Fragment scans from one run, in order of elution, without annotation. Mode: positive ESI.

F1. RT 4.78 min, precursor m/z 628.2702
strong (>30%): 628.2636
medium (5-30%): 105.0328 119.0847 123.0794 133.0835 149.0226 180.1353 197.9925 211.0442 224.0481 225.0849 297.1389 311.3001 331.1925 335.9492 357.1468 395.2571 440.1909 464.5498 494.2917 513.9230 514.8248 544.9867 582.4141 591.3533 599.5426 609.3135 625.3726

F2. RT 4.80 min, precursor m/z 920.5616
strong (>30%): 321.9296 565.9613 677.9780 789.9908
medium (5-30%): 229.9227 236.9568 238.9549 245.9373 247.9314 248.9175 250.9115 299.9242 319.9307 339.9385 341.9338 342.9194 411.9386 431.9441 433.9387 451.9547 453.9456 454.9365 543.9637 545.9521 546.9555 657.9711 678.9799 790.9975

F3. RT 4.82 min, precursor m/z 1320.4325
strong (>30%): 455.1295 887.2752
medium (5-30%): 425.0824 440.1059 441.1098 456.1325 888.2761 889.2802
weak (<5%): 426.0913 442.1143 457.1337 458.1357 890.2794

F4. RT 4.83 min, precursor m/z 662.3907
strong (>30%): 230.2464
medium (5-30%): 146.0955 151.0951 155.0672 231.2493 234.0813 277.8192 288.2917 325.1812 403.0962 433.1479 455.1300 649.3059
weak (<5%): 104.0773 104.9900 119.0869 212.0302 213.1112 305.0423 329.0864 341.2135 366.1983 397.2082 481.2508 527.1542 605.6724 619.2523 659.3807

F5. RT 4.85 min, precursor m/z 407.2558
strong (>30%): 407.2523
medium (5-30%): 93.0422 121.0389 139.0455 188.0276 237.0180 347.1333 368.1870 389.2411 390.2463 405.2232
weak (<5%): 193.1215 199.1074 207.2088 221.1140 222.1564 273.9819 292.1631 344.1763 347.9969 391.2553 405.2700

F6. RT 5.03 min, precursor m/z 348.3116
strong (>30%): 330.2968 348.3092
medium (5-30%): 95.0823 111.0814 116.0560 143.1047 155.1073 173.1177 234.1465 257.2513 309.1430 312.2860 326.0602 331.3018
weak (<5%): 115.0387 121.0366 139.0526 144.0911 192.0179 226.2556 250.1359 265.2592 265.7030 276.2639 295.2660 312.1812 313.2500 332.0722

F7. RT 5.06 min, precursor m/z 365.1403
strong (>30%): 121.0869 135.1163 159.1169 163.1497 256.0695 299.1332 315.1812 322.1372 327.2063 345.2326 348.2476 349.2577 363.1722 363.2376

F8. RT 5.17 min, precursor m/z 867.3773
strong (>30%): 453.1670 454.1676
medium (5-30%): 393.3094 437.1901 438.1936 451.2614 453.2550 455.1661
weak (<5%): 107.0453 131.0591 135.0817 137.0623 194.8800 255.9774 318.2896 354.0912 371.3314 397.2241 415.1987 426.2007 432.2350 437.2301 450.2614 451.3035 454.3435 455.2339 456.1652 457.1792

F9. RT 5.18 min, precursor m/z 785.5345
strong (>30%): 268.2615 371.3245
medium (5-30%): 269.2643 372.3278 373.3289 415.2169 437.1946
weak (<5%): 135.0810 211.1192 270.2673 273.0644 374.2918 391.2316 438.1886 439.1860 473.3238 517.2905 562.3419 576.7165 783.3560

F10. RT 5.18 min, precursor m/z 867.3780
strong (>30%): 453.1654
medium (5-30%): 268.2576 437.1939 451.2779 453.2327 454.1697 454.3447 455.1641
weak (<5%): 112.0495 117.0691 135.0840 203.1109 277.1071 335.2149 347.1999 393.3082 416.2270 424.1097 438.1837 452.2693 454.2924 456.1674 459.2639 484.1248 521.7042 529.1874 702.8697 723.1917

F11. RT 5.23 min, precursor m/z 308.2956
strong (>30%): 308.2930
medium (5-30%): 161.0993 273.1893 278.2873 306.2770
weak (<5%): 96.0521 106.0643 107.0700 112.0727 119.0848 127.1085 133.0995 145.0496 154.0889 169.1230 193.1574 229.1627 245.0461 251.1179 251.2313 264.2046 271.1721 280.1358 290.2809 293.1528 293.1859 305.8866 306.2379

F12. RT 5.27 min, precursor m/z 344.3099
strong (>30%): 308.2929
medium (5-30%): 105.0312 109.0997 129.0653 130.0494 163.0744 225.2173 265.2513 276.2650 278.2817 279.2836 290.2800 306.2780 308.0706 309.2977 310.2950 326.3021 327.3114
weak (<5%): 106.0335 111.1195 137.0938 152.1453 189.1059 241.1094 267.1503 279.1562 304.1573 305.2367

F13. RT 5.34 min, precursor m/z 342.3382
strong (>30%): 342.3351
medium (5-30%): 105.0348 163.0747
weak (<5%): 97.0974 102.0529 125.0925 155.1098 159.9657 164.0792 179.1067 213.1404 240.2294 248.1619 249.1871 249.2185 279.0964 282.2787 289.1781 299.9075 301.1310 305.1752 305.2520 315.2059 316.1809 319.1148 324.8872 325.2002 326.2988

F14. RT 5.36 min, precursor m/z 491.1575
strong (>30%): 334.0946
medium (5-30%): 105.0329 149.0589 335.0973 336.0903 371.0811 475.1039 476.1063
weak (<5%): 150.0636 160.9851 179.0014 197.0101 267.0547 285.0623 333.1393 345.0645 389.0928 453.3269 456.3459 488.3287 489.3312

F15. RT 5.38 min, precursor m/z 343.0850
strong (>30%): 105.0335 149.0588 163.0745 343.0822
medium (5-30%): 106.0355 118.0477 125.0924 150.0656 151.1073 164.0763 184.2005 185.1526 197.0145 220.9840 237.0003 239.0004 240.0055 265.0085 267.0128 269.0175 283.0250 284.0264 285.0217 309.2722 315.9758 341.0830 341.1239 341.3015

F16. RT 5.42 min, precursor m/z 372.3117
strong (>30%): 372.3108
medium (5-30%): 105.0334 119.0891 127.1085 133.0628 135.1187 144.1101 149.0584 165.0957 211.2146 212.1026 223.0670 225.0818 244.1227 247.9084 258.2056 267.9926 270.1843 298.0820 311.1738 312.2022 313.2336 324.2139 340.1896 353.1302 353.2797 356.3318 370.2690

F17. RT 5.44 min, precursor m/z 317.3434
strong (>30%): 149.0588 150.0628
medium (5-30%): 99.1377 105.0125 105.0323 123.1213 135.1234 156.0175 158.0804 177.1573 241.0726 245.2223 270.8122 279.8611 298.3179 299.2538 300.2934 301.2140 302.1878 315.1884

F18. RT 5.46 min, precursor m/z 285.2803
strong (>30%): 285.2786
medium (5-30%): 103.0755 109.0997 125.0967 125.1325 127.0726 135.1140 137.1321 149.1280 153.1261 159.1381 167.1414 169.1566 175.1510 177.1629 191.1770 195.1723 199.0317 205.1943 209.1921 215.1975 221.1204 229.2109 233.1916 243.2309 251.1982 260.1389 269.2113

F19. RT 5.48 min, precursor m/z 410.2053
strong (>30%): 410.1994
medium (5-30%): 109.0976 161.1321 177.0928 187.1452 207.1372 209.1565 217.1618 229.0363 233.1527 242.1169 251.1241 282.1166 299.1808 346.2078 355.2891 357.2142 370.2077 371.2336 387.2346 407.3523

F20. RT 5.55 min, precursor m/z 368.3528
strong (>30%): 368.3489
medium (5-30%): 115.9532 121.1001 125.0547 129.0661 147.0765 148.0767 163.1117 175.1401 190.1299 193.1546 223.2075 240.2345 243.2133 247.2358 253.1763 327.2783 348.2511 365.0920 366.1380 366.2629
weak (<5%): 130.0505

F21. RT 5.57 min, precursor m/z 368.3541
strong (>30%): 368.3510
medium (5-30%): 130.0459 134.0715 147.0776 188.1569 202.1629 223.1145 268.9862 282.2775 311.1190 346.1487 350.2184 356.1742 365.1350 366.1392 366.2287

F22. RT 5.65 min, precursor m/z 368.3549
strong (>30%): 368.3505
medium (5-30%): 120.0998 131.0818 133.0972 135.0401 149.1269 199.0176 303.1458 325.1523 335.2207 350.2816 366.1311
weak (<5%): 152.0179 161.1296 282.2853 332.2678 351.2531 352.2565 366.2857

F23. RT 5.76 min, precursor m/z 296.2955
strong (>30%): 257.2466 296.2939
medium (5-30%): 234.1953 237.2174 275.2535 279.2342 294.2160
weak (<5%): 95.0813 105.0797 108.9772 112.0748 119.0882 139.1441 146.9885 150.9803 154.1309 165.1239 166.1295 187.0040 202.0358 213.2218 237.1130 239.2298 251.2327 255.1214 257.2833 258.2437 282.2709

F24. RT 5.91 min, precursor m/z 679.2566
strong (>30%): 337.1031 365.1363
medium (5-30%): 113.1296 121.1044 133.0628 194.0399 235.0052 245.1457 247.2327 271.1736 317.1822 327.1884 336.2043 336.2298 337.7810 338.1047 338.1794 339.1162 339.1783 366.1370 366.2629 367.1538 370.0892 372.1422 413.7455 442.8226 550.3138 677.3426

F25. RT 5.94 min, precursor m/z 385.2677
strong (>30%): 196.0920 385.2671
medium (5-30%): 137.1089 138.0881 197.0972 247.1328 268.1075 283.0130 383.3652
weak (<5%): 98.0835 141.0880 157.0224 196.1254 198.0681 237.2188 243.1453 245.0712 254.2468 256.2193 289.2819 295.2503 303.1218 307.1713 322.3074 323.3111 324.3322 367.2024 383.2780

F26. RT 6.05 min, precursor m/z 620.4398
strong (>30%): 603.4113 620.4329
medium (5-30%): 105.0369 118.0758 119.0804 121.0595 133.0811 135.0886 149.1342 150.0948 163.1122 184.9893 195.1020 201.1268 224.9148 233.1497 233.1879 254.1579 321.2438 333.1056 335.1649 343.7928 354.1172 354.1659 448.7329 511.3705 564.3758 604.4086

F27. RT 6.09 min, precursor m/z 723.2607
strong (>30%): 381.1072
medium (5-30%): 105.0332 125.0947 161.0866 213.1114 237.0087 293.2106 315.3929 365.1344 382.1110 383.1083 385.3316 427.1048 665.3233 720.2806 721.4628
weak (<5%): 121.0956 164.0780 183.1120 187.0256 240.0424 289.2004 293.1697 339.0903 362.1279 381.0622 384.3193 495.3307

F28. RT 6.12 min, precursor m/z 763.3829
strong (>30%): 365.1348 421.2313
medium (5-30%): 146.9785 321.1402 366.1424 422.2362 437.0833
weak (<5%): 105.0321 131.1046 141.0903 146.0667 146.0907 158.1104 187.0746 273.1795 412.1417 423.0970 423.2418 424.2368 436.0906 438.0891 453.0603 505.3563 566.2952 586.4562 760.2269 761.2112 761.4262

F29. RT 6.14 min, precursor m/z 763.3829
strong (>30%): 421.2308
medium (5-30%): 146.9796 321.1487 365.1330 422.2354 423.0968
weak (<5%): 125.0968 133.0856 166.1267 201.0731 217.1266 221.0554 241.1835 261.0149 279.9473 347.7112 364.7348 366.1355 379.2054 381.1165 383.0907 417.2873 423.2321 461.2941 525.3296 546.1890 612.6646 725.4067

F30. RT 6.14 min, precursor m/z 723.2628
strong (>30%): 381.1073
medium (5-30%): 101.0571 121.1000 149.0613 154.9958 173.1438 181.1318 184.0737 234.1403 235.1514 273.1859 310.0488 331.1669 365.1340 366.1326 370.2535 378.2458 382.1126 383.1067 384.1081 387.2149 435.2739 469.3224 541.3396 562.4425 646.4587 656.3383 698.5750

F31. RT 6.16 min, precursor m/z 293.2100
strong (>30%): 99.0446 111.1317 126.0995 161.0538 163.1497 167.1456 204.0016 237.2213 277.2186 287.1787 291.1322 291.1898

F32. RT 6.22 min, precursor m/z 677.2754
strong (>30%): 365.1343
medium (5-30%): 335.1234 335.1712 337.1027 351.1982 363.2442 366.1378 381.1011
weak (<5%): 143.1034 199.1326 241.1249 242.0396 264.1949 290.0869 297.2332 333.2298 344.1614 368.1487 372.0731 387.2268 399.1758 411.1762 421.2607 458.2079 542.9878 653.5045 657.4290 661.5646

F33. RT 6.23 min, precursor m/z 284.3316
strong (>30%): 284.3302
medium (5-30%): 103.0737
weak (<5%): 95.0862 107.0875 123.1135 125.0956 129.0977 130.9931 135.1139 137.0925 139.1088 139.1534 154.1284 163.1473 165.1289 165.1595 167.1489 171.0729 179.1413 219.2088 219.9217 229.1919 231.2045 237.2213 247.2399 256.1746 265.2495 267.1211

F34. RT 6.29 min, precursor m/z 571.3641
strong (>30%): 149.0226 279.1568 301.1401
medium (5-30%): 91.0566 138.0930 150.0237 205.0841 227.1237 227.1997 248.2058 273.1847 291.1937 293.2072 295.2234 302.1451 354.2706 369.1756 438.2449 497.7808 528.4971 535.3285 553.3986 554.3906 557.3367
weak (<5%): 142.1170 178.1342 206.0870 294.1340

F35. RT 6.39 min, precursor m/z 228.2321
strong (>30%): 228.2316
medium (5-30%): 135.1127 139.1097 191.1746
weak (<5%): 95.0882 108.0866 116.9831 125.0903 127.1108 129.0903 135.0402 145.9314 149.0542 149.1287 153.1253 163.9367 167.1381 171.1302 177.1062 186.9578 192.1918 193.1299 195.1132 203.1422 204.9655 209.0963 209.1863

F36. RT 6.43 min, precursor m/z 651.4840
strong (>30%): 337.2340 338.2381
medium (5-30%): 210.1208 339.1600 343.7124 349.2465 648.4337
weak (<5%): 121.1000 124.0805 125.0902 135.1163 149.0031 173.1150 175.0983 199.0624 199.1185 200.1017 219.2175 223.0759 251.0895 285.1742 317.2033 319.1396 337.1083 353.1905 545.9382 608.2829 631.6118

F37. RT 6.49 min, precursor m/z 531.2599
strong (>30%): 531.2563
medium (5-30%): 133.0813 142.9387 221.1370 452.3916 529.3491
weak (<5%): 107.0474 117.0910 144.0792 169.1980 175.0958 177.1113 195.0965 199.1261 209.1873 243.1242 291.2259 297.0190 339.2369 360.2608 411.3051 436.7729 472.3110 493.3551 498.8550 521.8725 522.8040 528.8492

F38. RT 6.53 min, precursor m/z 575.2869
strong (>30%): 575.2810
medium (5-30%): 271.1632 325.2337 455.3340 471.3272
weak (<5%): 131.0054 142.9382 149.0601 151.0337 163.0746 183.2089 199.0978 239.0837 243.1279 273.1797 280.1090 283.1531 301.1609 326.2333 363.2488 456.3358 487.2182 491.3384 494.2970 495.3234 496.4134 497.4198 538.3835

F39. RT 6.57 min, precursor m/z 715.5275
strong (>30%): 177.1103 257.2461 715.5220
medium (5-30%): 100.0881 114.0747 117.0927 133.0857 134.0887 157.1202 169.1951 175.1336 178.1183 203.9732 209.0904 215.1623 221.1339 222.1403 265.1588 273.2074 301.2689 331.2480 397.2357 583.4373 627.4719 671.4877 677.4210 698.5568 699.4988

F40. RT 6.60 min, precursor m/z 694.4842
strong (>30%): 694.4786
medium (5-30%): 107.0823 141.1106 149.0565 157.1211 165.1136 175.1535 215.1616 236.9475 251.1367 253.1066 260.9860 273.2043 277.1534 343.2289 355.2629 365.1370 366.3025 367.2947 383.8072 386.1712 519.8485 600.4739 601.4695 663.5194 676.4121 687.9642 690.5269

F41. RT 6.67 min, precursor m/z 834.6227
strong (>30%): 834.6142
medium (5-30%): 133.0894 817.5912
weak (<5%): 119.0457 145.1167 175.0932 211.1655 265.1620 267.1783 283.2627 301.2000 351.2311 359.9362 387.2894 405.1324 419.3329 505.2116 514.3542 526.2781 537.4104 595.7415 636.3884 640.3116 650.3470 683.4453 719.4540 818.5781 831.6843

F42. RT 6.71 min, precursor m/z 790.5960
strong (>30%): 790.5858
medium (5-30%): 111.0751 133.0836 177.1113 190.1051 313.2764 315.2904 355.1579 461.2856 465.3210 773.5575 774.5667 780.9982 788.4947
weak (<5%): 113.0577 145.1190 177.1298 271.2621 273.1596 284.2683 301.2102 307.2127 401.2128 420.2411 484.2996 571.2402 645.8724 751.5063

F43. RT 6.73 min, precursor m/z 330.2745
strong (>30%): 149.0592 219.2091 237.2195 238.2227 311.2561
medium (5-30%): 95.0849 97.0660 107.0864 109.1003 111.1158 121.1003 122.1012 123.1153 129.0524 135.1148 136.1217 137.1365 139.1084 141.0713 149.1303 156.1440 163.1487 185.1082 220.2141 239.2207 255.2232 312.2581 313.2708

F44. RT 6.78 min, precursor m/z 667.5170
strong (>30%): 339.2466 351.2496
medium (5-30%): 95.0881 107.0896 177.1178 228.1195 266.1665 293.1760 319.2401 326.2350 335.2425 336.2483 337.1039 337.2560 340.2535 341.2589 348.2375 352.2532 353.2580 365.1336 502.3803 506.8625 512.3667 663.4614 664.4706 665.4128 665.4651
weak (<5%): 111.0814

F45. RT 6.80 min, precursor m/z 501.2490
strong (>30%): 177.0889 501.2443
medium (5-30%): 105.0324 142.9369 178.0960 236.1554 360.7927 377.1913 377.3245 422.3945
weak (<5%): 123.0440 141.1090 171.1196 189.1660 223.2070 224.0865 255.2270 274.8214 296.1421 359.1971 363.2288 379.1975 397.1840 397.2877 431.7221 436.4608 447.3018 448.1010

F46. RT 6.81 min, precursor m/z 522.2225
strong (>30%): 95.0849 139.0703 149.1220 151.1037 173.1411 177.1139 183.2141 189.1660 193.1572 203.2412 287.1381 327.1983 399.3073 443.3315 456.1883 509.4067 519.3260 522.2156
medium (5-30%): 135.1116 163.1167 209.1539 236.1463 241.2112 266.2118 444.3468 479.2522 485.3326 520.3742

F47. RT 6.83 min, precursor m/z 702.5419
strong (>30%): 702.5348
medium (5-30%): 133.0823 178.1102 221.1337 271.2559 281.2402 309.1877 311.2086 361.2018 685.5076 686.5101 699.4863
weak (<5%): 127.1420 190.0366 253.1919 282.1771 297.9445 305.1462 316.2974 351.2445 371.2220 377.2506 477.3287 491.4046 497.3148 695.4387 695.9604 700.5468

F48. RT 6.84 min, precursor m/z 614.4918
strong (>30%): 415.2530 597.4576 598.4576
medium (5-30%): 89.0587 133.0838 177.1105 184.2139 221.1370 265.1627 283.2535 305.1948 309.1922 310.1949 315.2886 321.2491 360.3170 365.1325 393.2356 399.3107 416.2484 435.2986 470.3264 509.4094 528.8121 555.0903 599.3959 599.4557 612.4250

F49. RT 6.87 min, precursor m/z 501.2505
strong (>30%): 501.2455
medium (5-30%): 95.0842 142.9358 206.1283 212.1053 263.1975 342.7316
weak (<5%): 109.0622 118.0909 126.0481 175.1272 190.9998 209.1852 220.9429 225.0727 241.1093 252.0259 255.2302 268.1357 274.0211 277.2096 279.1641 291.0154 316.1869 333.2306 340.2847 486.3493 499.3665

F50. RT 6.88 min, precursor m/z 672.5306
strong (>30%): 173.1530 672.5236
medium (5-30%): 115.1105 117.0918 231.1939 233.1698 289.2401 290.2371 331.1856 339.2456 353.1708 655.5013 656.5035
weak (<5%): 131.1182 133.0951 142.0980 162.9948 165.0905 175.1291 232.1965 317.2018 332.1988 340.2470 347.2752 348.2838 373.2742 425.3081 552.3860

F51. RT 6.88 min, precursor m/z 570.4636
strong (>30%): 553.4318 570.4578
medium (5-30%): 124.0760 131.0863 133.0860 135.1116 177.1076 178.1202 183.2102 214.0236 265.1656 266.0853 270.2037 271.2628 315.2939 327.2029 327.7602 329.1979 360.3322 368.7401 371.2259 372.2325 443.3246 488.3551 523.8541 554.4356 567.3863 568.4240

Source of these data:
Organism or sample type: Homo sapiens
Acquired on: maXis
This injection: material: skin swab
Study: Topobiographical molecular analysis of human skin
